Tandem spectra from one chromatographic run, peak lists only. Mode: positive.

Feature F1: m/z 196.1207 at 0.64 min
- 84.082 : 7
- 85.084 : 7
- 93.066 : 6
- 98.062 : 7
- 112.075 : 6
- 120.081 : 100
- 121.082 : 13
- 122.104 : 9
- 129.097 : 5
- 130.053 : 6
- 138.080 : 5
- 138.093 : 8
- 140.056 : 7
- 144.962 : 7
- 147.114 : 7
- 150.057 : 7
- 153.948 : 7
- 154.069 : 11
- 156.981 : 6
- 166.989 : 8
- 183.021 : 7
- 188.076 : 7

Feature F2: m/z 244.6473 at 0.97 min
- 76.039 : 4
- 84.078 : 4
- 86.093 : 5
- 108.093 : 4
- 112.029 : 5
- 120.079 : 16
- 141.064 : 10
- 147.112 : 5
- 154.039 : 5
- 156.016 : 5
- 160.077 : 5
- 180.145 : 4
- 185.108 : 9
- 187.124 : 4
- 193.138 : 6
- 197.091 : 100
- 198.094 : 14
- 203.129 : 5
- 207.110 : 10
- 216.028 : 4
- 218.143 : 5
- 222.983 : 7

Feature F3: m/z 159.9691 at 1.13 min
- 84.078 : 5
- 87.028 : 8
- 90.945 : 12
- 90.985 : 9
- 94.997 : 11
- 97.993 : 9
- 115.020 : 10
- 115.057 : 6
- 118.000 : 8
- 125.962 : 14
- 132.081 : 6
- 141.016 : 7
- 142.959 : 7
- 142.966 : 10
- 143.015 : 100
- 144.018 : 13
- 144.082 : 21
- 146.960 : 18
- 148.022 : 10
- 159.971 : 21

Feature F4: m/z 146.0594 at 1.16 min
- 81.032 : 6
- 84.081 : 8
- 99.041 : 10
- 118.063 : 23
- 122.019 : 6
- 128.055 : 7
- 146.062 : 100

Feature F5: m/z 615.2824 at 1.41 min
- 84.043 : 9
- 84.082 : 15
- 111.091 : 10
- 129.101 : 43
- 139.050 : 7
- 177.104 : 8
- 181.097 : 9
- 205.098 : 11
- 222.120 : 7
- 223.101 : 9
- 240.136 : 12
- 247.112 : 83
- 274.008 : 7
- 286.138 : 16
- 309.194 : 9
- 315.086 : 8
- 351.169 : 7
- 369.172 : 15
- 466.227 : 9
- 592.824 : 7
- 611.806 : 7
- 615.285 : 100

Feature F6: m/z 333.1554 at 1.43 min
- 93.040 : 13
- 107.042 : 12
- 109.073 : 27
- 112.077 : 13
- 125.066 : 13
- 129.061 : 13
- 148.109 : 18
- 153.062 : 19
- 170.091 : 13
- 206.075 : 13
- 222.895 : 14
- 246.951 : 21
- 247.154 : 22
- 279.783 : 13
- 283.173 : 18
- 290.185 : 13
- 291.139 : 33
- 311.217 : 12
- 318.098 : 13
- 323.679 : 13
- 331.130 : 26
- 333.154 : 100

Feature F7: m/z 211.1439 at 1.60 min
- 84.958 : 5
- 86.096 : 14
- 98.061 : 13
- 102.966 : 11
- 111.090 : 8
- 114.090 : 7
- 116.074 : 7
- 120.081 : 8
- 126.079 : 7
- 128.100 : 10
- 138.059 : 7
- 146.054 : 9
- 153.070 : 8
- 154.079 : 9
- 162.011 : 5
- 162.080 : 6
- 164.071 : 9
- 181.021 : 6
- 183.141 : 6
- 190.041 : 8
- 197.123 : 7
- 211.141 : 100

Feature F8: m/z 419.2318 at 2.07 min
- 86.058 : 19
- 86.098 : 19
- 91.036 : 20
- 110.071 : 25
- 112.087 : 25
- 120.084 : 53
- 127.083 : 41
- 146.028 : 53
- 155.083 : 25
- 183.149 : 21
- 187.107 : 100
- 197.102 : 36
- 214.119 : 26
- 226.112 : 22
- 241.121 : 21
- 244.122 : 34
- 273.096 : 42
- 326.139 : 26
- 385.209 : 24
- 398.211 : 23
- 410.232 : 22
- 417.214 : 25

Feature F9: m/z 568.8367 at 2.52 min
- 84.081 : 2
- 86.096 : 4
- 115.087 : 3
- 129.102 : 7
- 133.060 : 4
- 197.129 : 2
- 198.124 : 5
- 213.087 : 6
- 214.157 : 2
- 226.118 : 15
- 227.120 : 1
- 228.169 : 1
- 230.113 : 100
- 231.117 : 10
- 329.183 : 3
- 339.203 : 5
- 340.203 : 1
- 348.208 : 1
- 404.750 : 1
- 453.277 : 1
- 454.279 : 1
- 468.244 : 4

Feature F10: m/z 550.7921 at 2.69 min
- 86.096 : 3
- 116.069 : 4
- 120.081 : 4
- 127.087 : 4
- 133.060 : 4
- 136.075 : 27
- 137.078 : 4
- 155.081 : 16
- 183.149 : 11
- 213.087 : 10
- 217.133 : 12
- 230.113 : 100
- 231.116 : 12
- 235.143 : 15
- 245.127 : 8
- 252.135 : 3
- 263.138 : 9
- 337.224 : 11
- 360.191 : 3
- 365.218 : 17
- 366.220 : 3
- 399.201 : 4

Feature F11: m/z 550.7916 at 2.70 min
- 86.096 : 3
- 120.081 : 4
- 127.086 : 4
- 133.061 : 4
- 136.075 : 21
- 137.078 : 2
- 155.081 : 16
- 183.149 : 7
- 213.086 : 9
- 217.134 : 11
- 230.113 : 100
- 231.115 : 11
- 235.144 : 16
- 245.129 : 6
- 252.133 : 3
- 263.138 : 10
- 337.223 : 13
- 338.223 : 2
- 360.190 : 4
- 365.217 : 19
- 366.220 : 4
- 399.201 : 3

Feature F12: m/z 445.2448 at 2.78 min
- 86.098 : 6
- 91.055 : 4
- 119.048 : 7
- 120.080 : 10
- 127.086 : 10
- 136.075 : 100
- 137.076 : 9
- 155.081 : 20
- 183.149 : 5
- 217.133 : 30
- 218.137 : 5
- 229.155 : 52
- 230.159 : 8
- 235.143 : 46
- 236.149 : 6
- 245.128 : 22
- 263.139 : 12
- 286.175 : 13
- 383.229 : 56
- 384.230 : 11
- 399.204 : 31
- 400.206 : 8

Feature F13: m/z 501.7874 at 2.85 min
- 86.097 : 48
- 120.080 : 27
- 127.086 : 11
- 136.075 : 63
- 137.078 : 11
- 155.081 : 29
- 183.149 : 7
- 185.164 : 52
- 213.161 : 38
- 217.135 : 22
- 229.155 : 100
- 230.157 : 11
- 233.129 : 9
- 245.128 : 20
- 261.122 : 8
- 286.177 : 21
- 287.180 : 5
- 358.220 : 5
- 383.229 : 41
- 384.231 : 13
- 399.204 : 18
- 408.192 : 9

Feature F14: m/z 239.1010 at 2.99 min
- 108.044 : 11
- 111.093 : 9
- 113.042 : 8
- 121.101 : 6
- 122.022 : 11
- 138.030 : 12
- 152.081 : 14
- 162.055 : 9
- 177.137 : 10
- 178.085 : 8
- 181.073 : 12
- 192.140 : 9
- 193.099 : 40
- 194.091 : 100
- 195.077 : 5
- 195.097 : 11
- 211.039 : 12
- 233.924 : 7

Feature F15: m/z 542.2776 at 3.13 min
- 86.097 : 54
- 120.083 : 22
- 136.073 : 100
- 155.081 : 36
- 159.096 : 33
- 170.080 : 21
- 183.149 : 35
- 211.147 : 22
- 212.159 : 19
- 213.088 : 50
- 218.138 : 23
- 251.106 : 22
- 284.156 : 56
- 302.151 : 22
- 312.155 : 45
- 338.227 : 24
- 440.218 : 20
- 442.476 : 35
- 447.229 : 37
- 451.485 : 30
- 498.490 : 24
- 498.990 : 26

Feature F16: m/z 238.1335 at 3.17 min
- 109.102 : 5
- 121.076 : 12
- 130.067 : 11
- 142.120 : 6
- 146.081 : 5
- 149.105 : 5
- 156.067 : 4
- 169.079 : 5
- 171.012 : 5
- 177.071 : 6
- 178.093 : 7
- 179.106 : 7
- 182.076 : 5
- 185.035 : 5
- 192.880 : 7
- 194.096 : 5
- 206.086 : 6
- 208.102 : 6
- 213.952 : 6
- 222.103 : 5
- 227.097 : 5
- 238.135 : 100

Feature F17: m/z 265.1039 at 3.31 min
- 95.087 : 9
- 99.114 : 10
- 103.011 : 11
- 105.071 : 7
- 117.072 : 9
- 133.063 : 10
- 143.075 : 8
- 153.040 : 11
- 155.118 : 7
- 164.090 : 9
- 166.079 : 7
- 167.064 : 8
- 210.116 : 7
- 214.039 : 7
- 237.098 : 15
- 241.097 : 8
- 242.101 : 7
- 242.960 : 7
- 246.030 : 7
- 255.111 : 8
- 263.159 : 9
- 265.105 : 100

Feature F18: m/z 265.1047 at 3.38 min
- 86.100 : 12
- 96.048 : 7
- 98.058 : 7
- 115.110 : 6
- 117.995 : 5
- 133.070 : 6
- 140.058 : 5
- 161.139 : 5
- 162.991 : 4
- 164.106 : 5
- 193.073 : 6
- 210.111 : 26
- 211.050 : 5
- 222.064 : 7
- 223.070 : 5
- 225.043 : 5
- 226.049 : 7
- 248.083 : 6
- 254.130 : 6
- 255.053 : 7
- 256.130 : 4
- 265.105 : 100

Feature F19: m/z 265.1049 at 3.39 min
- 96.045 : 1
- 133.065 : 1
- 136.066 : 1
- 154.056 : 1
- 165.137 : 1
- 171.080 : 1
- 182.067 : 1
- 193.080 : 3
- 194.088 : 1
- 202.960 : 1
- 210.112 : 5
- 215.128 : 1
- 223.064 : 1
- 224.119 : 3
- 224.802 : 1
- 232.133 : 1
- 233.128 : 2
- 242.138 : 8
- 244.102 : 1
- 250.176 : 1
- 251.146 : 2
- 265.104 : 100

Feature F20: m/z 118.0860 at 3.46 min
- 98.968 : 7
- 118.087 : 100

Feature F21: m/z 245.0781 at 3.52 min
- 82.065 : 5
- 98.062 : 4
- 105.034 : 5
- 118.075 : 4
- 120.079 : 6
- 122.038 : 5
- 127.112 : 5
- 131.049 : 4
- 135.072 : 5
- 135.959 : 5
- 141.072 : 5
- 155.037 : 6
- 159.069 : 4
- 189.135 : 5
- 195.051 : 4
- 200.080 : 4
- 214.102 : 7
- 215.092 : 5
- 218.136 : 4
- 222.114 : 6
- 225.175 : 5
- 245.079 : 100

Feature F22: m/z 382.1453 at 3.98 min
- 122.081 : 5
- 123.119 : 7
- 125.093 : 5
- 136.057 : 7
- 158.997 : 5
- 167.116 : 4
- 179.078 : 5
- 200.036 : 8
- 213.037 : 100
- 214.040 : 14
- 220.133 : 5
- 227.048 : 5
- 243.043 : 6
- 244.018 : 5
- 283.143 : 6
- 303.057 : 7
- 335.145 : 32
- 336.153 : 8
- 337.130 : 12
- 357.122 : 5
- 367.917 : 6
- 382.151 : 66

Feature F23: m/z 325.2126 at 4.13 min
- 96.091 : 12
- 125.131 : 9
- 141.064 : 9
- 150.051 : 15
- 167.050 : 9
- 167.080 : 13
- 185.091 : 11
- 186.088 : 9
- 189.009 : 10
- 189.035 : 9
- 191.023 : 7
- 195.075 : 38
- 203.981 : 7
- 213.087 : 100
- 238.825 : 9
- 244.933 : 9
- 247.899 : 8
- 250.003 : 10
- 255.118 : 9
- 297.211 : 13
- 323.142 : 47
- 325.212 : 11

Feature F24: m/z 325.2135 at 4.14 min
- 123.118 : 17
- 136.110 : 13
- 141.062 : 13
- 150.053 : 13
- 155.032 : 40
- 179.118 : 22
- 185.087 : 28
- 195.008 : 16
- 195.075 : 28
- 203.023 : 15
- 213.080 : 37
- 214.089 : 17
- 237.009 : 12
- 252.131 : 22
- 279.041 : 13
- 284.158 : 18
- 297.205 : 19
- 297.899 : 13
- 300.097 : 18
- 305.042 : 14
- 323.091 : 18
- 323.146 : 100

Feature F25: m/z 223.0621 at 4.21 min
- 74.936 : 15
- 84.962 : 33
- 101.952 : 35
- 119.001 : 29
- 122.077 : 35
- 155.069 : 28
- 177.103 : 28
- 178.961 : 22
- 179.007 : 55
- 198.965 : 36
- 207.028 : 100
- 209.011 : 38
- 209.035 : 36
- 209.987 : 37
- 211.009 : 53
- 212.053 : 36
- 217.071 : 18

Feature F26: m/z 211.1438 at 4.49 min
- 84.960 : 6
- 86.096 : 33
- 98.063 : 5
- 102.971 : 4
- 103.912 : 7
- 111.080 : 3
- 114.051 : 6
- 114.086 : 8
- 118.033 : 10
- 121.033 : 5
- 127.089 : 4
- 138.110 : 7
- 138.129 : 10
- 153.064 : 5
- 154.074 : 25
- 165.109 : 9
- 170.169 : 6
- 170.965 : 7
- 183.142 : 10
- 183.995 : 9
- 193.073 : 5
- 211.146 : 100

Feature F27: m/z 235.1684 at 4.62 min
- 121.103 : 7
- 149.105 : 5
- 179.104 : 25
- 194.077 : 6
- 197.128 : 6
- 223.761 : 5
- 224.772 : 4
- 225.062 : 7
- 225.108 : 9
- 235.165 : 100

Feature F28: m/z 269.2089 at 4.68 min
- 109.029 : 5
- 113.964 : 8
- 129.101 : 14
- 137.042 : 8
- 166.973 : 10
- 185.098 : 10
- 197.140 : 6
- 204.837 : 7
- 225.182 : 7
- 245.894 : 11
- 247.082 : 7
- 251.190 : 11
- 255.128 : 12
- 258.989 : 11
- 269.211 : 100

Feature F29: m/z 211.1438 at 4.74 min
- 86.097 : 8
- 98.974 : 3
- 114.085 : 5
- 127.086 : 4
- 139.133 : 5
- 140.055 : 3
- 140.142 : 3
- 143.054 : 5
- 154.062 : 6
- 164.004 : 6
- 166.124 : 10
- 175.125 : 4
- 178.035 : 5
- 211.145 : 100

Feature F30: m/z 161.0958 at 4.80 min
- 80.002 : 7
- 97.992 : 6
- 101.950 : 6
- 105.075 : 6
- 113.960 : 5
- 117.959 : 10
- 119.084 : 4
- 120.080 : 5
- 120.976 : 6
- 121.062 : 6
- 127.049 : 4
- 133.100 : 7
- 145.063 : 5
- 146.072 : 12
- 155.059 : 4
- 161.094 : 100

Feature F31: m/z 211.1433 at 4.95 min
- 86.096 : 16
- 97.992 : 8
- 98.058 : 6
- 99.987 : 6
- 122.082 : 4
- 133.065 : 8
- 143.995 : 7
- 154.070 : 11
- 155.087 : 7
- 164.968 : 8
- 169.080 : 11
- 183.150 : 15
- 193.055 : 10
- 211.141 : 100

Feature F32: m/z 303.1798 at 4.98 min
- 91.057 : 7
- 117.076 : 9
- 121.014 : 16
- 137.009 : 27
- 153.001 : 36
- 155.018 : 21
- 157.011 : 10
- 171.013 : 58
- 173.006 : 7
- 174.948 : 9
- 174.993 : 10
- 218.082 : 8
- 219.087 : 7
- 221.106 : 37
- 223.057 : 9
- 237.123 : 18
- 240.911 : 8
- 279.192 : 11
- 281.142 : 7
- 285.115 : 8
- 301.059 : 10
- 303.179 : 100

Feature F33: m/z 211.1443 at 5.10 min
- 86.096 : 10
- 98.062 : 12
- 102.972 : 5
- 138.135 : 4
- 140.137 : 4
- 154.074 : 6
- 167.062 : 5
- 169.092 : 9
- 175.993 : 8
- 178.073 : 7
- 183.158 : 5
- 187.004 : 3
- 194.913 : 6
- 211.146 : 100

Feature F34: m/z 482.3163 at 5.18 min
- 89.059 : 6
- 104.116 : 7
- 145.004 : 4
- 196.976 : 5
- 200.043 : 4
- 222.991 : 5
- 223.070 : 5
- 226.063 : 4
- 244.083 : 5
- 247.897 : 4
- 278.898 : 4
- 283.263 : 100
- 284.265 : 21
- 290.090 : 5
- 321.069 : 5
- 327.085 : 4
- 393.075 : 4
- 402.358 : 7
- 421.090 : 4
- 434.023 : 4
- 480.431 : 4
- 482.311 : 59

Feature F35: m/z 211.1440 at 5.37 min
- 80.945 : 6
- 86.099 : 4
- 98.000 : 6
- 98.060 : 6
- 100.991 : 4
- 114.095 : 7
- 150.878 : 3
- 154.074 : 18
- 154.105 : 3
- 167.025 : 3
- 183.153 : 4
- 194.912 : 3
- 198.141 : 6
- 211.145 : 100

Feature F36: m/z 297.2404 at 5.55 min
- 84.958 : 8
- 107.049 : 8
- 119.999 : 5
- 128.061 : 10
- 135.095 : 10
- 137.133 : 7
- 140.985 : 10
- 153.160 : 7
- 169.015 : 5
- 194.864 : 8
- 195.976 : 6
- 200.162 : 6
- 217.929 : 7
- 219.029 : 11
- 257.973 : 7
- 270.053 : 8
- 273.053 : 9
- 273.084 : 7
- 275.001 : 8
- 285.154 : 11
- 289.110 : 6
- 297.239 : 100

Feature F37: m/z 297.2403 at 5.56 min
- 85.099 : 8
- 95.085 : 8
- 97.025 : 8
- 97.099 : 10
- 121.096 : 7
- 155.143 : 8
- 165.071 : 9
- 167.145 : 9
- 178.899 : 16
- 218.974 : 8
- 232.057 : 9
- 233.019 : 8
- 237.184 : 8
- 243.206 : 10
- 255.029 : 9
- 256.120 : 13
- 257.139 : 10
- 264.935 : 8
- 278.152 : 8
- 291.121 : 8
- 295.154 : 12
- 297.240 : 100

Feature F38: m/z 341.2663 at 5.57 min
- 106.087 : 12
- 172.967 : 10
- 176.038 : 9
- 214.015 : 9
- 229.046 : 12
- 232.018 : 9
- 233.006 : 14
- 235.009 : 7
- 255.907 : 10
- 261.033 : 19
- 276.102 : 8
- 283.115 : 9
- 293.303 : 9
- 300.023 : 10
- 303.077 : 10
- 304.896 : 9
- 314.016 : 13
- 329.145 : 13
- 335.967 : 10
- 337.999 : 16
- 339.079 : 10
- 341.266 : 100

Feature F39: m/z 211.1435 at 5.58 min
- 86.097 : 40
- 98.046 : 32
- 99.067 : 73
- 114.093 : 37
- 138.127 : 60
- 154.077 : 60
- 154.902 : 47
- 155.151 : 37
- 171.113 : 33
- 183.149 : 100
- 194.129 : 37

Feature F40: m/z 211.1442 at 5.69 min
- 86.095 : 16
- 87.096 : 4
- 98.059 : 12
- 110.067 : 5
- 130.930 : 7
- 131.000 : 6
- 138.127 : 5
- 168.790 : 4
- 169.989 : 7
- 172.112 : 6
- 183.155 : 8
- 189.003 : 11
- 195.121 : 5
- 199.019 : 7
- 203.924 : 5
- 211.146 : 100

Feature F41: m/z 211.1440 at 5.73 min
- 86.098 : 30
- 110.080 : 8
- 114.089 : 8
- 125.987 : 11
- 138.126 : 6
- 154.074 : 5
- 167.060 : 5
- 183.143 : 5
- 211.146 : 100

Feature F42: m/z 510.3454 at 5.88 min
- 85.098 : 4
- 89.058 : 3
- 125.088 : 3
- 131.004 : 3
- 164.125 : 5
- 170.985 : 3
- 190.884 : 5
- 200.058 : 4
- 253.171 : 3
- 288.817 : 3
- 302.845 : 4
- 311.295 : 100
- 312.297 : 24
- 313.300 : 9
- 341.051 : 3
- 357.047 : 3
- 413.268 : 3
- 415.279 : 4
- 430.389 : 7
- 457.465 : 3
- 504.799 : 3
- 510.344 : 66

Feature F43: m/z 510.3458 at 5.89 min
- 81.067 : 5
- 93.068 : 2
- 109.101 : 2
- 124.132 : 2
- 133.088 : 2
- 151.151 : 2
- 180.087 : 2
- 216.906 : 2
- 242.870 : 2
- 244.084 : 6
- 311.294 : 100
- 312.301 : 10
- 313.299 : 3
- 329.043 : 2
- 344.046 : 2
- 348.014 : 2
- 355.183 : 2
- 430.384 : 4
- 431.402 : 2
- 434.972 : 2
- 451.812 : 2
- 510.349 : 28

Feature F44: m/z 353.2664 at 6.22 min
- 110.100 : 7
- 169.161 : 7
- 206.069 : 11
- 251.014 : 7
- 257.270 : 14
- 259.053 : 8
- 264.262 : 8
- 301.079 : 6
- 313.285 : 7
- 331.303 : 10
- 332.302 : 14
- 353.270 : 100

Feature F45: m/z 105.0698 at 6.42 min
- 79.061 : 11
- 102.525 : 12
- 105.070 : 100

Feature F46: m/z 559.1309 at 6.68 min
- 101.061 : 4
- 193.029 : 4
- 200.857 : 3
- 205.010 : 4
- 205.028 : 3
- 211.007 : 4
- 212.133 : 4
- 223.060 : 11
- 227.036 : 4
- 245.059 : 4
- 260.896 : 3
- 279.147 : 3
- 298.072 : 4
- 301.059 : 5
- 301.205 : 4
- 357.075 : 4
- 372.933 : 4
- 373.093 : 3
- 463.309 : 6
- 496.005 : 3
- 557.281 : 5
- 559.128 : 100

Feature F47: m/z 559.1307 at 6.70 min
- 164.934 : 5
- 169.034 : 5
- 225.062 : 5
- 227.040 : 11
- 254.939 : 4
- 301.064 : 4
- 301.211 : 4
- 328.864 : 4
- 331.224 : 8
- 336.068 : 4
- 351.066 : 5
- 359.027 : 4
- 372.104 : 5
- 373.085 : 7
- 383.720 : 4
- 395.085 : 6
- 435.143 : 5
- 455.780 : 5
- 479.100 : 7
- 522.996 : 4
- 547.341 : 4
- 559.129 : 100

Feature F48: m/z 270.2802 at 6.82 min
- 99.017 : 90
- 104.070 : 100
- 114.919 : 71
- 140.903 : 62
- 168.981 : 43
- 218.964 : 31

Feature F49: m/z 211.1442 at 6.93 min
- 83.085 : 10
- 86.093 : 12
- 151.036 : 7
- 153.065 : 4
- 155.097 : 8
- 166.061 : 8
- 168.147 : 12
- 183.142 : 15
- 211.146 : 100

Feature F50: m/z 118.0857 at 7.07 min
- 76.939 : 8
- 93.949 : 11
- 118.084 : 100

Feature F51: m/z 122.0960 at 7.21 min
- 105.070 : 100
- 122.095 : 41

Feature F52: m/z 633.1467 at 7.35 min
- 190.986 : 5
- 225.051 : 6
- 233.127 : 4
- 268.973 : 5
- 270.988 : 4
- 285.012 : 3
- 285.998 : 4
- 287.021 : 3
- 298.978 : 4
- 299.077 : 4
- 355.071 : 6
- 357.066 : 8
- 359.953 : 4
- 372.036 : 3
- 372.103 : 5
- 373.105 : 5
- 456.941 : 5
- 539.168 : 4
- 546.635 : 3
- 620.360 : 5
- 631.389 : 3
- 633.153 : 100

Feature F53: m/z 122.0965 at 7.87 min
- 105.069 : 100
- 122.096 : 53

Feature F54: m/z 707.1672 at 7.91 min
- 91.056 : 3
- 92.057 : 3
- 145.110 : 3
- 151.041 : 3
- 184.888 : 3
- 209.035 : 3
- 225.043 : 4
- 225.062 : 4
- 226.053 : 3
- 227.033 : 4
- 267.021 : 3
- 285.020 : 3
- 286.013 : 3
- 300.077 : 3
- 301.059 : 7
- 355.072 : 5
- 405.966 : 4
- 433.094 : 4
- 563.511 : 6
- 564.511 : 5
- 565.508 : 3
- 707.168 : 100

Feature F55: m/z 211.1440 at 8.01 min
- 83.086 : 6
- 86.098 : 7
- 98.062 : 7
- 121.097 : 7
- 135.115 : 5
- 138.127 : 7
- 155.080 : 4
- 166.158 : 5
- 168.075 : 5
- 170.156 : 4
- 185.147 : 6
- 199.035 : 4
- 211.146 : 100

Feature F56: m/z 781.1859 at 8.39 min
- 209.007 : 4
- 223.060 : 7
- 225.043 : 10
- 283.029 : 5
- 284.814 : 4
- 285.004 : 4
- 286.010 : 6
- 299.059 : 10
- 301.057 : 9
- 342.028 : 4
- 355.077 : 5
- 357.064 : 7
- 360.014 : 4
- 371.098 : 12
- 372.106 : 4
- 373.094 : 6
- 374.103 : 5
- 375.101 : 5
- 429.085 : 4
- 448.990 : 4
- 693.998 : 4
- 781.183 : 100

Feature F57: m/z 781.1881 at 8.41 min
- 85.096 : 15
- 109.095 : 13
- 219.105 : 13
- 228.037 : 11
- 230.019 : 13
- 248.065 : 14
- 248.864 : 15
- 284.801 : 18
- 285.046 : 13
- 356.077 : 14
- 373.096 : 24
- 386.994 : 12
- 400.738 : 13
- 446.101 : 15
- 447.136 : 22
- 448.125 : 21
- 455.004 : 13
- 578.581 : 18
- 601.743 : 14
- 693.984 : 13
- 778.554 : 14
- 781.182 : 100

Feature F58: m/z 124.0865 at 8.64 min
- 119.957 : 4
- 124.087 : 100

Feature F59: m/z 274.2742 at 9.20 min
- 126.104 : 11
- 136.109 : 9
- 175.955 : 12
- 180.063 : 11
- 216.131 : 8
- 256.262 : 5
- 274.278 : 100

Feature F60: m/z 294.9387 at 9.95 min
- 90.976 : 100
- 115.049 : 9
- 125.130 : 10
- 137.135 : 6
- 158.965 : 23
- 159.014 : 5
- 165.060 : 7
- 191.086 : 6
- 226.961 : 18
- 233.139 : 11
- 250.148 : 5
- 252.272 : 11
- 293.151 : 4
- 293.174 : 5

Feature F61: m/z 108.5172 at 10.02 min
- 87.003 : 100
- 88.002 : 8
- 96.011 : 27
- 97.010 : 22
- 98.000 : 5
- 106.014 : 9

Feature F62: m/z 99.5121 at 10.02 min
- 79.997 : 4
- 87.002 : 3
- 88.005 : 43
- 89.002 : 22
- 89.998 : 4
- 92.947 : 2
- 96.008 : 5
- 97.010 : 100
- 98.007 : 22

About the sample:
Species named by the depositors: Homo sapiens
Mass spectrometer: maXis
Preparation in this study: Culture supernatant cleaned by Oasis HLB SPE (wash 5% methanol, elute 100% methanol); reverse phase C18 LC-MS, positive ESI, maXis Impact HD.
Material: culture supernatant
Medium: reinforced clostridial medium
Strain: Prevotella veroralis F0319
Extract: SPE, 100% methanol elution
Setting: anaerobic
Method: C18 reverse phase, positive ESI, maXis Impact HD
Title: HMP cultures full set
